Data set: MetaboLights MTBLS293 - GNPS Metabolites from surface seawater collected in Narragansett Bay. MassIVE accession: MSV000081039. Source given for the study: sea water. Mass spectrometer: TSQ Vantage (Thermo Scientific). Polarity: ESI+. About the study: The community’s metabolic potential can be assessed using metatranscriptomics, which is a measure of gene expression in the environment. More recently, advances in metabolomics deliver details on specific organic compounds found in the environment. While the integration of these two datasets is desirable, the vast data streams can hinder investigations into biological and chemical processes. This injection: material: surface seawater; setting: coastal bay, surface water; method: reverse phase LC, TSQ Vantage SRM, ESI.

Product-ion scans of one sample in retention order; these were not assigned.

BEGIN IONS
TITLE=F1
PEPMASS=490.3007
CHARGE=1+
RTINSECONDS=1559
474.3663 25
473.3687 100
463.3669 9
448.3847 7
446.6978 15
446.0198 80
445.0995 15
432.8620 6
422.6960 19
411.0362 11
409.2056 12
397.1816 15
385.3862 27
381.0079 16
379.2303 21
371.2268 26
363.1320 17
345.1777 18
339.0040 16
332.7472 21
316.6892 6
308.2707 13
285.9054 23
224.0894 12
219.0387 8
216.8767 8
195.0460 6
174.8822 7
END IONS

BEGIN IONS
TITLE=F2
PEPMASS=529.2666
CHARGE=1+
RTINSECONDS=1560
513.2960 4
512.1705 100
511.4390 42
510.9237 9
499.3271 7
495.1772 11
494.1958 40
484.3323 13
473.2159 6
472.4095 16
471.4031 15
467.4120 17
460.5392 6
407.3690 7
405.3201 8
401.3823 12
384.4164 9
364.0691 7
363.1293 6
359.2458 27
358.2338 7
349.2184 10
317.7426 6
304.2154 4
303.1640 34
286.1608 75
285.2454 19
278.2407 13
END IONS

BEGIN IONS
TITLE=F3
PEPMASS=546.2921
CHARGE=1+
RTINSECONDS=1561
529.0803 100
528.4496 63
527.4634 7
515.2479 4
511.2036 44
505.0764 5
503.3236 5
500.2374 11
487.4027 5
469.3003 11
463.3199 4
441.2577 4
438.0312 4
437.2461 6
421.4599 3
412.4998 3
393.7152 4
383.0152 3
376.3359 6
359.2435 7
352.0950 11
338.3430 3
336.2136 16
313.0550 5
303.0682 44
285.2672 9
244.1973 3
219.1170 3
END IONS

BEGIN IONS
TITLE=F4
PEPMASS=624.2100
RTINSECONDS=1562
618.6603 21
606.5695 13
605.9928 100
605.3979 28
595.5858 44
590.0705 26
579.1958 16
578.1141 46
569.3074 19
565.3744 12
563.3499 61
561.4762 21
560.9056 22
556.2481 26
553.4964 18
550.6644 15
549.4371 53
546.8451 16
542.4724 21
504.3133 17
430.2987 19
422.3820 22
392.1121 13
367.3290 29
350.8444 24
346.0420 12
340.2553 16
273.0363 33
END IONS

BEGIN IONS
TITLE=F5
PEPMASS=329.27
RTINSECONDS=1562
311.2283 100
300.9523 6
300.2501 5
293.0366 8
288.0680 2
287.2336 4
286.3261 4
284.8380 5
273.2129 4
271.1931 7
270.2619 3
255.1530 59
254.0560 4
247.0818 7
245.2007 4
237.2131 40
235.1844 3
219.2029 12
205.2036 3
201.0444 3
173.0538 5
167.1539 5
163.0650 3
123.1237 5
121.0643 5
113.0331 2
END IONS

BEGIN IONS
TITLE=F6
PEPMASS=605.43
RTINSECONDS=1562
605.4348 46
597.5607 23
596.3508 48
587.3093 97
585.3482 14
577.2990 13
574.8416 16
564.2798 15
559.9745 97
559.0181 35
547.1631 40
546.1978 35
545.4011 49
523.3925 26
520.8648 37
500.4198 14
490.8137 16
489.3682 35
480.9066 18
465.1823 26
448.2519 17
428.4818 13
411.2254 18
398.1170 55
395.0510 30
391.2066 14
368.2156 19
357.3639 100
END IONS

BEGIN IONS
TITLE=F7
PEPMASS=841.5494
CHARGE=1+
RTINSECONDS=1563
824.3827 74
815.1158 70
806.0259 19
796.2921 100
788.8729 18
782.2430 83
749.1390 96
741.2773 16
665.1667 9
592.5252 18
END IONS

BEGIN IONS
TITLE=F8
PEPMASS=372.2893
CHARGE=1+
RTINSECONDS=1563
355.1956 4
354.2739 35
329.1338 2
328.0613 3
327.2119 100
316.2873 5
313.2592 11
312.2291 2
299.1338 6
298.1314 4
287.1835 2
273.0834 4
271.2271 26
260.1815 12
259.0097 12
258.3032 2
257.2010 7
241.9866 5
241.0484 2
217.1478 4
204.2031 3
203.1647 12
147.0447 24
130.0210 2
128.9859 7
113.9402 9
END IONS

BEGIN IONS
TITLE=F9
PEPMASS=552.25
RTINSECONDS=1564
543.1156 27
534.2504 24
533.2416 25
514.1656 3
492.3429 6
491.4598 5
489.3062 2
447.0293 2
439.0449 3
341.0927 7
326.2196 54
325.1465 100
273.2116 2
END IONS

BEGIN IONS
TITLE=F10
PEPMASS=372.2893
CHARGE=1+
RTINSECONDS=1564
358.0002 3
356.3956 3
355.3185 13
354.2053 27
328.2484 36
327.2074 100
317.1740 3
316.3626 4
314.2370 2
313.2218 22
299.2470 6
298.2003 2
287.3068 6
274.1891 2
273.2822 5
272.0185 5
271.2225 22
260.2195 9
259.0102 11
257.0870 5
231.1094 3
215.0580 5
204.1037 4
203.1954 11
175.1187 4
147.9966 3
146.9958 22
113.9808 10
END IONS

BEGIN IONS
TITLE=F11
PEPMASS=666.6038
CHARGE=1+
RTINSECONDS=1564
649.3867 16
631.0339 4
621.2965 5
618.6104 5
613.1477 16
609.1290 6
608.3228 48
607.2480 100
603.3607 6
593.0259 5
585.9853 7
583.2811 9
578.6092 4
553.3354 6
549.5275 7
543.0452 5
519.2317 9
518.0526 9
499.4319 9
493.1134 4
456.4326 8
423.4276 8
411.0540 10
356.0894 6
349.3013 4
294.9527 6
287.2841 4
195.0399 3
END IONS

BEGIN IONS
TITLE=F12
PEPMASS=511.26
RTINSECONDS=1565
493.7224 33
493.1722 26
492.4213 17
479.4808 21
475.2141 13
469.1845 14
463.4363 16
451.3177 20
442.8370 18
437.0663 23
429.1714 38
407.3663 11
386.9672 10
381.1479 10
371.1619 11
369.0247 10
366.1297 18
365.3555 15
333.0677 100
315.1368 11
298.2182 16
282.9776 12
275.2675 10
229.1273 52
211.1185 63
201.1293 12
190.9433 24
146.9648 10
END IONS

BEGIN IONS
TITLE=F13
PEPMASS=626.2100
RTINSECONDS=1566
617.3925 15
608.5305 10
607.7571 11
607.2188 54
569.0495 10
567.8032 17
565.4854 9
563.9579 18
561.3174 9
552.4679 9
543.6789 14
538.0102 34
530.9707 14
519.4675 10
507.7951 16
445.6534 10
431.4090 16
429.2487 11
400.4398 16
399.1085 13
392.1422 9
391.2200 9
390.6964 12
373.1455 100
364.2104 16
357.1718 9
333.0374 24
273.0775 12
END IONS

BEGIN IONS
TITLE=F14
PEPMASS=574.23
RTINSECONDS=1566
557.2518 4
556.5341 24
555.3701 32
545.3747 8
538.2996 4
533.3221 4
531.1604 3
497.4185 4
489.3653 7
473.2689 6
456.0672 3
443.9485 4
411.3411 5
345.9082 5
345.0341 36
320.8708 24
319.9556 29
318.8986 60
294.8192 7
288.9925 11
280.0799 5
271.8755 11
270.9508 100
253.1047 4
241.0466 9
229.0825 4
222.9175 3
210.9878 7
END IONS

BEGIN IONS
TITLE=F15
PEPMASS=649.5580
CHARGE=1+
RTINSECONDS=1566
639.4625 36
631.4139 63
630.6948 14
620.9784 25
619.4112 62
613.1755 79
603.6736 55
600.3679 15
595.5690 31
589.1185 100
575.1872 24
542.9509 26
523.4865 16
521.2428 13
488.2284 30
487.0314 16
471.2021 12
450.4893 27
439.2376 25
387.2309 20
367.1541 16
365.0517 33
353.3402 36
349.0568 26
318.9088 17
283.3294 44
267.2106 31
239.1161 18
END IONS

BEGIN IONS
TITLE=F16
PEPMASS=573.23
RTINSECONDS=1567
555.2503 11
554.3364 4
536.8673 4
526.9899 2
474.3153 4
473.4043 5
412.2120 3
344.9148 16
320.0211 8
318.8831 100
316.9761 16
270.9204 46
237.2804 2
229.9044 2
199.0920 2
END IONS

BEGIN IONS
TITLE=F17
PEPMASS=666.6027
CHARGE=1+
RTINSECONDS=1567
648.4066 36
631.0416 6
620.4572 5
617.8309 9
608.1423 8
607.3552 100
606.5345 59
604.1222 3
598.0895 7
595.7338 6
589.5751 6
585.4555 3
565.9365 16
549.3893 9
539.1270 15
506.6816 8
487.9493 4
416.4852 7
414.0752 6
402.3162 9
395.9143 4
383.9979 10
371.2943 5
344.6808 18
339.3431 6
333.2392 10
287.9756 12
191.1422 7
END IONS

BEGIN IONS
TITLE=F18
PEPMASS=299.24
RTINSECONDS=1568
285.2684 10
281.9919 17
281.1718 100
278.7148 11
257.8289 23
257.1427 16
253.2542 27
249.1866 36
245.3004 11
243.1047 28
239.0628 13
229.1970 9
221.0803 19
217.1488 21
207.1057 12
197.1922 26
187.2302 9
183.1829 8
177.0932 8
165.1469 15
143.0833 11
133.1414 15
121.0174 10
111.1231 12
109.0393 12
107.0886 8
100.9490 17
95.0843 20
END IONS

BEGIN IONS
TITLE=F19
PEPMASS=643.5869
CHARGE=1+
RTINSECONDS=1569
626.0723 26
625.4867 49
624.8641 69
607.7968 35
607.0562 100
605.0312 33
601.9659 18
601.3168 17
583.4306 19
580.3290 38
575.1206 60
574.2495 11
561.1912 18
557.3242 24
532.1245 11
507.0351 18
506.5329 36
497.3286 25
491.5353 14
457.3690 12
436.2632 24
431.0693 20
417.1497 13
352.4161 23
325.0274 12
306.1778 16
305.0825 18
232.1983 14
END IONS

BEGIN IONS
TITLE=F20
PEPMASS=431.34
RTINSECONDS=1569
414.2316 3
413.2642 100
394.9774 2
389.7524 2
371.2997 2
362.6724 7
322.1461 3
253.3092 3
251.1177 2
226.7501 3
137.0854 3
END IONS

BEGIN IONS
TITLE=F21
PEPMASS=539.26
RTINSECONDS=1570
522.1985 8
521.5012 36
509.1425 5
506.9118 6
498.0031 23
497.0087 7
481.2835 16
480.5137 14
478.4861 6
477.0203 14
476.4566 5
462.4769 5
461.9169 4
453.1606 6
445.4195 5
429.5009 6
414.1574 5
407.1874 8
391.4510 8
376.7190 8
358.1960 4
338.1654 9
331.1079 13
329.1470 6
310.9724 13
289.2413 6
253.1275 100
251.1835 8
END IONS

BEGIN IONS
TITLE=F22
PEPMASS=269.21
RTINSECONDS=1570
252.0408 6
251.0838 100
242.0053 3
240.8705 3
237.1379 6
228.0987 13
226.9340 3
224.8397 3
223.1915 12
221.0161 4
219.1866 10
213.1317 7
195.0224 4
187.0438 5
185.0415 7
179.0038 2
163.1681 2
154.9375 49
149.0121 3
138.9334 3
134.9880 4
121.1278 5
106.8824 27
97.1142 2
94.8825 6
92.9008 3
END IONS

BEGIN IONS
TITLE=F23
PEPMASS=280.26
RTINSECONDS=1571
263.1974 100
262.1464 6
245.1295 53
224.1685 2
210.1968 3
206.0208 2
202.1728 2
201.0942 3
198.2085 4
189.0657 5
184.1732 4
179.1924 4
177.0284 3
170.0270 5
166.9399 3
164.9961 2
163.0658 4
161.0867 2
151.0329 3
148.9871 3
142.0798 4
128.1004 2
94.9485 2
END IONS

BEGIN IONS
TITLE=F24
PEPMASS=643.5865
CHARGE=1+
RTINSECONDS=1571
627.1871 47
622.7781 54
617.6954 22
609.0388 100
608.0949 90
606.0701 69
603.7679 39
600.0796 20
597.9490 18
596.3190 19
587.1653 44
585.2337 52
576.2323 44
575.3831 34
567.6718 29
560.6165 22
554.2786 69
543.7794 51
539.5389 25
518.0482 41
501.6715 59
494.1685 48
493.3990 25
482.3787 19
474.9622 18
460.9295 48
452.3632 23
289.0332 26
END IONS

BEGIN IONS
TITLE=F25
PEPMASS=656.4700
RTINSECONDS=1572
643.3694 37
640.6548 33
639.1652 100
638.4601 68
629.4868 16
626.8810 43
621.2556 24
620.5311 51
612.2371 33
610.6490 37
602.0186 20
597.2751 30
587.5126 16
584.3499 20
554.4275 17
551.3672 40
533.3657 18
532.2993 32
505.4835 20
503.5771 22
495.3610 92
493.3261 47
489.4246 29
463.1852 22
413.4145 32
374.4368 54
370.2058 44
276.8646 21
END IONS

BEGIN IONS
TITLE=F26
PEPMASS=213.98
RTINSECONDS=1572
195.0494 21
185.0724 11
172.8474 100
172.0764 8
171.1637 11
169.1581 5
165.9271 2
158.1754 3
156.9966 5
153.8249 3
153.1572 2
149.0304 2
138.9573 3
136.0362 2
120.9923 2
120.0325 4
118.9730 13
94.9118 4
93.9984 4
88.0035 6
END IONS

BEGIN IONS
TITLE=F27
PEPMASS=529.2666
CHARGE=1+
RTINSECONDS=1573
512.2754 10
511.3179 100
510.4039 9
501.3560 8
497.1995 10
493.1686 11
488.2488 7
487.7404 14
483.2320 7
471.1833 7
469.0682 7
460.9833 4
446.3175 5
431.2541 3
423.2842 4
417.1172 4
409.1962 4
406.9961 5
403.3179 17
402.4747 6
368.1673 3
362.0983 5
303.0808 83
288.0357 4
285.2506 39
282.9683 7
279.8122 8
208.9058 5
END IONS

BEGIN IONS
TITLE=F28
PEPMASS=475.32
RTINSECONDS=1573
458.3188 32
457.3626 100
456.3723 62
439.1747 9
433.2069 26
432.2406 38
431.4058 23
429.7459 7
425.2484 5
419.3187 5
415.3279 31
414.3724 28
413.4471 7
412.1554 5
394.2316 5
393.1917 6
392.4319 12
374.3096 7
369.9543 7
337.4083 5
309.3657 6
298.0887 5
297.0511 11
296.2056 35
295.2929 37
276.2851 5
236.1024 4
202.9820 5
END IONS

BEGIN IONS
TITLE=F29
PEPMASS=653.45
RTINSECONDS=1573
635.3967 16
629.8469 23
629.0825 15
617.1366 5
612.2015 100
609.1826 5
607.1850 3
604.5039 2
597.5769 3
597.0493 2
594.9135 5
594.2945 4
593.4825 14
554.3818 3
553.6064 4
513.3846 2
512.4830 3
447.2307 2
418.2219 2
403.1814 2
388.3194 4
384.1466 3
375.2624 2
359.2993 6
321.2986 3
291.2324 2
289.1069 3
238.0957 2
END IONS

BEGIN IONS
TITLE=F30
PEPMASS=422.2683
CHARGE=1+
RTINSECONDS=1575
405.0353 4
404.1455 4
403.0994 3
328.1567 36
232.0134 4
217.0854 100
206.1208 11
122.9029 2
120.9702 39
END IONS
